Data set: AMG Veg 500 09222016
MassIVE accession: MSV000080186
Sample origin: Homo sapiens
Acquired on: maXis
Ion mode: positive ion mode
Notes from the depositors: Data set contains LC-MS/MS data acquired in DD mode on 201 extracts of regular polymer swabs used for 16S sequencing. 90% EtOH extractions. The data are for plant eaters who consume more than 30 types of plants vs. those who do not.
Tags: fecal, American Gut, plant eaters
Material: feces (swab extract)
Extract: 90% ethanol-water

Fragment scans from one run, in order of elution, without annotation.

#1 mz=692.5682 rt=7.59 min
moz: [123.0834, 171.1356, 199.1616, 227.1437, 227.2001, 228.2061, 255.2275, 283.2647, 309.2767, 311.2934, 313.2708, 414.3027, 552.5331, 692.5677]
height: [0.017, 0.028, 0.016, 0.017, 0.478, 0.096, 0.030, 0.026, 0.016, 0.061, 0.020, 0.053, 0.018, 1.000]

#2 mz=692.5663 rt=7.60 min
moz: [109.1047, 143.1063, 227.1687, 227.2000, 228.2060, 255.2297, 311.2968, 312.2948, 313.2714, 414.2985, 692.5674]
height: [0.016, 0.058, 0.016, 0.457, 0.053, 0.034, 0.062, 0.019, 0.018, 0.079, 1.000]

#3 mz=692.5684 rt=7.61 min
moz: [143.1064, 160.1262, 227.1989, 228.2040, 255.2340, 257.1856, 283.2667, 311.2936, 312.2973, 414.2982, 415.3022, 692.5674]
height: [0.035, 0.011, 0.358, 0.081, 0.021, 0.015, 0.029, 0.052, 0.021, 0.090, 0.021, 1.000]

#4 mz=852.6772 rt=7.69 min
moz: [171.1370, 199.1678, 227.2004, 228.2011, 255.2302, 256.2356, 271.2303, 283.2635, 309.2796, 311.2940, 312.2976, 808.0042, 848.5853, 852.6767]
height: [0.059, 0.015, 0.218, 0.015, 0.229, 0.027, 0.008, 0.012, 0.009, 0.068, 0.014, 0.010, 0.011, 1.000]

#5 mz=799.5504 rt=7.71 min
moz: [117.0905, 173.1533, 175.1299, 197.0814, 227.1997, 233.1719, 255.2304, 256.2331, 283.2634, 311.2959, 545.3311, 573.3608, 796.6029, 799.5537]
height: [0.065, 0.036, 0.045, 0.022, 0.032, 0.030, 0.048, 0.027, 0.039, 0.024, 0.100, 0.086, 0.022, 1.000]

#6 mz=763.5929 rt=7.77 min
moz: [227.2001, 228.2033, 255.2319, 256.2351]
height: [1.000, 0.130, 0.948, 0.151]

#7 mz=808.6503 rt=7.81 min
moz: [171.1383, 199.1698, 227.1996, 228.2030, 255.2316, 256.2353, 283.2646, 311.2931, 312.2985, 334.1640, 352.1714, 804.5525, 805.6937, 808.6520]
height: [0.055, 0.016, 0.175, 0.025, 0.198, 0.026, 0.027, 0.046, 0.022, 0.012, 0.011, 0.011, 0.006, 1.000]

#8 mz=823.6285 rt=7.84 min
moz: [199.1363, 199.1684, 200.1716, 227.2003, 228.2032, 255.2314, 256.2357, 283.2620, 284.2710, 309.2752, 359.2783, 387.3085]
height: [0.031, 0.294, 0.040, 0.939, 0.093, 1.000, 0.112, 0.272, 0.035, 0.034, 0.034, 0.034]

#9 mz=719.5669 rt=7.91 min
moz: [227.2005, 228.2036, 255.2319, 256.2355]
height: [0.999, 0.141, 1.000, 0.156]

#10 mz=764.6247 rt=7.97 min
moz: [199.1676, 227.2014, 228.2014, 229.2099, 255.2323, 256.2360, 283.2656, 309.2806, 311.2949, 719.5777, 764.6255]
height: [0.016, 0.165, 0.053, 0.012, 0.230, 0.013, 0.036, 0.007, 0.011, 0.010, 1.000]

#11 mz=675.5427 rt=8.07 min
moz: [227.2000, 228.2031, 255.2318, 256.2348]
height: [1.000, 0.176, 0.944, 0.173]

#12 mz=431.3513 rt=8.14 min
moz: [98.9834, 137.0603, 149.0971, 151.0740, 165.0552, 165.0905, 167.0685, 177.0881, 189.0892, 203.1071, 205.1173, 207.1035, 429.3725, 431.3532]
height: [1.000, 0.070, 0.081, 0.137, 0.088, 0.276, 0.456, 0.057, 0.061, 0.056, 0.057, 0.097, 0.299, 0.450]

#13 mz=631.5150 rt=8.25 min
moz: [227.2000, 228.2029, 255.2321, 256.2346, 283.2630]
height: [1.000, 0.130, 0.964, 0.129, 0.042]

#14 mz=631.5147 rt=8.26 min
moz: [227.2003, 228.2036, 255.2315, 256.2346, 283.2650]
height: [0.982, 0.143, 1.000, 0.136, 0.047]

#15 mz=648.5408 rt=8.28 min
moz: [199.1667, 227.1998, 228.2029, 255.2311, 256.2351, 283.2620, 425.2874, 648.5377]
height: [0.044, 0.980, 0.095, 1.000, 0.160, 0.050, 0.039, 0.134]

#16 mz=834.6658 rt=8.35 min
moz: [227.2001, 228.2037, 309.2784, 310.2821, 834.6678]
height: [1.000, 0.118, 0.839, 0.176, 0.392]

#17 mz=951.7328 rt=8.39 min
moz: [227.2001, 228.2031, 255.2310, 256.2341, 283.2624, 284.2663, 311.2933, 312.2968]
height: [0.371, 0.065, 1.000, 0.169, 0.946, 0.178, 0.472, 0.080]

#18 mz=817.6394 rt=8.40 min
moz: [227.1997, 228.2032, 283.2642, 309.2778, 310.2803, 311.2919, 813.6055, 814.6063, 815.6170]
height: [1.000, 0.132, 0.039, 0.803, 0.117, 0.050, 0.329, 0.416, 0.059]

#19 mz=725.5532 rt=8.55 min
moz: [227.2010, 228.2035, 255.2328, 256.2330, 283.2634, 284.2678, 311.2947, 312.3049, 469.3151, 725.5541]
height: [0.009, 0.009, 0.015, 0.012, 0.011, 0.006, 0.009, 0.007, 0.008, 1.000]

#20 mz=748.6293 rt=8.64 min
moz: [227.2005, 228.2060, 255.2303, 283.2632, 309.2779, 310.2816, 311.2923, 312.2957, 746.6149, 748.6328]
height: [1.000, 0.095, 0.055, 0.164, 0.980, 0.228, 0.054, 0.040, 0.270, 0.643]

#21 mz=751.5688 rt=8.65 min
moz: [227.2001, 228.2040, 309.2777, 310.2829, 311.2897, 469.3157, 551.3890, 748.6284, 749.6357, 751.5684]
height: [0.018, 0.017, 0.014, 0.008, 0.005, 0.009, 0.007, 0.031, 0.019, 1.000]

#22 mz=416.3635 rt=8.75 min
moz: [122.0714, 123.0783, 135.0798, 150.0665, 151.0746, 152.0793, 177.0904, 191.1048, 205.1229, 416.3642]
height: [0.046, 0.047, 0.044, 0.092, 1.000, 0.094, 0.084, 0.122, 0.067, 0.887]

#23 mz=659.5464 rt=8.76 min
moz: [227.2002, 228.2027, 255.2314, 256.2344, 283.2624, 284.2678]
height: [1.000, 0.133, 0.794, 0.174, 0.957, 0.174]

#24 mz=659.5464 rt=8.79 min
moz: [199.1706, 227.2008, 228.2037, 255.2310, 256.2323, 283.2625, 284.2667, 311.2937]
height: [0.046, 0.974, 0.147, 0.479, 0.057, 1.000, 0.141, 0.049]

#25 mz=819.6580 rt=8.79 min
moz: [227.2006, 228.2040, 255.2319, 256.2357, 283.2633, 284.2668, 311.2946, 312.2997]
height: [0.553, 0.078, 1.000, 0.150, 0.962, 0.188, 0.558, 0.104]

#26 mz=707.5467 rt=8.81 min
moz: [227.2017, 228.2084, 283.2642, 310.2791, 322.1644, 350.1570, 425.2887, 704.5577, 704.6072, 705.5535, 705.6099, 707.5455]
height: [0.013, 0.014, 0.009, 0.006, 0.011, 0.010, 0.008, 0.015, 0.030, 0.009, 0.019, 1.000]

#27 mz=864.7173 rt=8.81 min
moz: [227.2018, 228.2065, 255.2322, 256.2367, 283.2641, 284.2657, 309.2793, 310.2833, 311.2953, 312.2998, 862.6994, 864.7159]
height: [0.070, 0.026, 0.573, 0.095, 0.090, 0.024, 0.367, 0.083, 0.119, 0.023, 0.124, 1.000]

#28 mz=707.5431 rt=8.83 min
moz: [160.0823, 190.1242, 203.1022, 228.2018, 286.1432, 304.1412, 322.1630, 350.1635, 462.2811, 704.5416, 705.4236, 705.5572, 705.6125, 707.5430]
height: [0.012, 0.012, 0.012, 0.012, 0.011, 0.016, 0.027, 0.019, 0.016, 0.039, 0.011, 0.020, 0.013, 1.000]

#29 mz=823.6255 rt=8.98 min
moz: [227.2004, 228.2027, 255.2318, 256.2348, 283.2621, 309.2800, 310.2825, 311.2915, 541.3711, 819.6774, 820.6881, 821.6928, 823.6284]
height: [0.036, 0.008, 0.061, 0.032, 0.014, 0.024, 0.028, 0.021, 0.009, 0.022, 0.250, 0.121, 1.000]

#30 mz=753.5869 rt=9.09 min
moz: [255.2318, 256.2359, 311.2952, 749.6277, 750.6349, 753.5859]
height: [0.014, 0.008, 0.006, 0.009, 0.015, 1.000]

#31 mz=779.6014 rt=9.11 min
moz: [227.2012, 255.2334, 256.2357, 283.2645, 309.2784, 311.2968, 551.3961, 775.6380, 776.6642, 777.6669, 779.6029]
height: [0.043, 0.058, 0.014, 0.036, 0.016, 0.035, 0.013, 0.011, 0.343, 0.133, 1.000]

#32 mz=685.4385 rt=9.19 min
moz: [170.1195, 227.1941, 254.2796, 281.2092, 283.2550, 285.2599, 311.2993, 312.3067, 439.1964, 496.2634, 664.4421, 665.4653, 666.6432, 685.4374]
height: [0.023, 0.047, 0.018, 0.018, 0.017, 0.018, 0.085, 0.030, 0.016, 0.016, 0.018, 0.029, 0.021, 1.000]

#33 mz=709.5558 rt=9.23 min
moz: [307.1117, 327.0792, 383.1389, 439.2036, 440.2003, 495.2650, 496.2662, 552.3372, 607.3867, 608.3895, 663.4545, 664.4515, 665.4684, 709.5562]
height: [0.020, 0.060, 0.035, 0.064, 0.016, 0.102, 0.029, 0.023, 0.030, 0.020, 0.140, 0.042, 0.016, 1.000]

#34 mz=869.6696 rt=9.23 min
moz: [256.2327, 283.2619, 284.2664, 311.2916, 312.2977, 613.4281, 865.7143, 866.7148, 867.5166, 867.6854, 867.7308, 869.6691]
height: [0.006, 0.084, 0.073, 0.020, 0.005, 0.009, 0.033, 0.020, 0.006, 0.007, 0.010, 1.000]

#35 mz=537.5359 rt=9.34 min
moz: [281.2965, 282.2797, 283.2813, 299.3064, 300.3083, 537.5375]
height: [0.404, 1.000, 0.211, 0.692, 0.090, 0.528]

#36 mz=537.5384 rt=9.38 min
moz: [123.1160, 189.1642, 281.2950, 282.2790, 283.2829, 299.3057, 300.3103, 309.3241, 537.5311]
height: [0.032, 0.046, 0.271, 1.000, 0.099, 0.729, 0.069, 0.042, 0.371]

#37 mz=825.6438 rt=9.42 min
moz: [283.2665, 284.2655, 569.4016, 821.6920, 822.6935, 825.6453]
height: [0.031, 0.025, 0.007, 0.011, 0.007, 1.000]

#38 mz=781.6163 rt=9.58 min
moz: [228.1982, 283.2619, 284.2617, 285.2731, 312.2922, 525.3738, 765.9902, 777.8735, 778.6549, 779.6904, 781.6172]
height: [0.007, 0.022, 0.030, 0.016, 0.005, 0.006, 0.007, 0.005, 0.006, 0.005, 1.000]

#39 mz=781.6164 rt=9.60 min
moz: [109.0997, 256.2333, 284.2630, 323.0842, 413.3389, 455.1837, 497.3306, 526.3912, 553.4120, 627.9724, 778.6710, 779.5340, 779.5742, 781.6174]
height: [0.009, 0.015, 0.022, 0.006, 0.010, 0.010, 0.005, 0.008, 0.006, 0.009, 0.006, 0.006, 0.005, 1.000]

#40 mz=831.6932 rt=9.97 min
moz: [283.2629, 284.2655, 311.2938, 312.2980]
height: [1.000, 0.182, 0.976, 0.224]

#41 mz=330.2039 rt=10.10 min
moz: [83.0599, 107.0588, 124.0877, 148.0844, 150.1374, 163.0348, 165.1156, 192.1721, 207.1245, 208.1250, 230.1177, 289.1829, 306.9052, 330.2032]
height: [0.226, 0.092, 0.807, 0.112, 0.064, 0.052, 0.425, 0.188, 1.000, 0.113, 0.054, 0.068, 0.071, 0.120]

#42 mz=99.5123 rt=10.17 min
moz: [87.0043, 88.0058, 96.0057, 97.0094, 98.0069]
height: [0.159, 0.566, 0.199, 1.000, 0.137]

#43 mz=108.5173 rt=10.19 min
moz: [86.0055, 88.0034, 96.0087, 97.0103, 98.0128, 99.9503, 100.0146, 101.9371, 106.0142]
height: [0.327, 0.234, 0.262, 1.000, 0.710, 0.206, 0.215, 0.280, 0.318]

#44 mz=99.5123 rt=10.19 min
moz: [83.9979, 87.0047, 88.0046, 93.9569, 96.0077, 97.0098, 98.0054]
height: [0.154, 0.283, 0.412, 0.092, 0.154, 1.000, 0.191]

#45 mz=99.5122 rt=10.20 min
moz: [74.9377, 87.0043, 88.0044, 90.9443, 94.9426, 96.0070, 97.0096, 97.0593, 98.0075]
height: [0.123, 0.384, 0.270, 0.034, 0.057, 0.372, 1.000, 0.059, 0.081]

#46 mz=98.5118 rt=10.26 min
moz: [74.9486, 78.0015, 86.0041, 87.0052, 88.0039, 88.0213, 93.0200, 95.0126, 95.0312, 96.0102, 96.9289]
height: [0.074, 0.058, 0.086, 1.000, 0.175, 0.053, 0.082, 0.086, 0.146, 0.722, 0.072]

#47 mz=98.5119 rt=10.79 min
moz: [78.0003, 87.0036, 88.9375, 90.9478, 96.0086, 96.1212, 97.0087]
height: [0.109, 0.552, 0.052, 0.033, 1.000, 0.030, 0.048]

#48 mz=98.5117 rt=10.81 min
moz: [86.0068, 87.0036, 89.9413, 90.9484, 96.0087, 97.0065]
height: [0.299, 1.000, 0.071, 0.151, 0.911, 0.145]

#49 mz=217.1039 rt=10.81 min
moz: [87.0445, 124.9671, 140.9824, 142.9615, 154.9635, 192.0113, 193.9824, 195.0108, 201.8770, 203.9023, 213.9577, 214.9322, 217.1048]
height: [0.148, 0.072, 0.148, 0.052, 0.111, 0.075, 0.092, 0.092, 0.128, 0.098, 0.108, 0.085, 1.000]

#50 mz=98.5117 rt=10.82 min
moz: [78.0002, 85.9911, 86.0077, 87.0044, 87.0271, 89.8673, 90.9484, 96.0103, 97.0079]
height: [0.101, 0.037, 0.176, 1.000, 0.037, 0.094, 0.155, 0.691, 0.110]

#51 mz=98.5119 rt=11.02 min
moz: [77.9996, 87.0031, 90.9454, 96.0085]
height: [0.196, 1.000, 0.112, 0.587]

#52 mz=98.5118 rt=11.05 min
moz: [87.0039, 96.0071, 97.0100, 98.5092]
height: [1.000, 0.214, 0.055, 0.854]

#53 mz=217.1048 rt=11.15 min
moz: [81.0685, 117.9713, 133.9324, 135.9240, 151.9392, 167.0388, 174.9526, 175.9312, 176.9871, 197.9259, 217.1042]
height: [0.136, 0.136, 0.166, 0.078, 0.074, 0.041, 0.107, 0.092, 0.111, 0.148, 1.000]

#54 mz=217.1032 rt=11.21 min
moz: [99.0402, 134.9261, 150.9372, 151.9353, 159.9667, 160.0917, 171.9267, 175.0162, 187.9229, 192.8683, 217.1025]
height: [0.085, 0.085, 0.052, 0.082, 0.087, 0.038, 0.102, 0.082, 0.087, 0.099, 1.000]

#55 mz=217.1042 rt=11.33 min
moz: [92.9005, 112.0473, 171.9315, 192.9919, 200.9653, 204.1079, 212.9429, 217.1029]
height: [0.082, 0.082, 0.099, 0.126, 0.099, 0.136, 0.089, 1.000]

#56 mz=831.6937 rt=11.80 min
moz: [283.2629, 284.2662, 311.2936, 312.2973, 313.2998]
height: [1.000, 0.181, 0.983, 0.183, 0.034]

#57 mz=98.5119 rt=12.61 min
moz: [86.0036, 87.0036, 90.9456, 95.0135, 96.0070, 97.0111]
height: [0.103, 1.000, 0.146, 0.156, 0.503, 0.166]

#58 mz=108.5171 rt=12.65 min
moz: [86.0061, 86.9485, 87.0021, 88.0032, 88.9513, 95.0124, 96.0088, 97.9576]
height: [0.839, 0.444, 0.691, 1.000, 0.346, 0.148, 0.926, 0.481]

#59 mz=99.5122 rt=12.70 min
moz: [87.0050, 88.0040, 96.0088, 97.0081]
height: [0.672, 0.487, 0.449, 1.000]

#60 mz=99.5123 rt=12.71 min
moz: [87.0049, 87.0870, 88.0038, 92.9507, 96.0089, 97.0095, 98.0033]
height: [0.499, 0.068, 0.172, 0.065, 1.000, 0.637, 0.073]

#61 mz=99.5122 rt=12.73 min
moz: [77.9974, 84.0019, 87.0042, 89.9624, 96.0088, 97.0106, 98.0089]
height: [0.091, 0.093, 0.784, 0.066, 0.938, 1.000, 0.204]
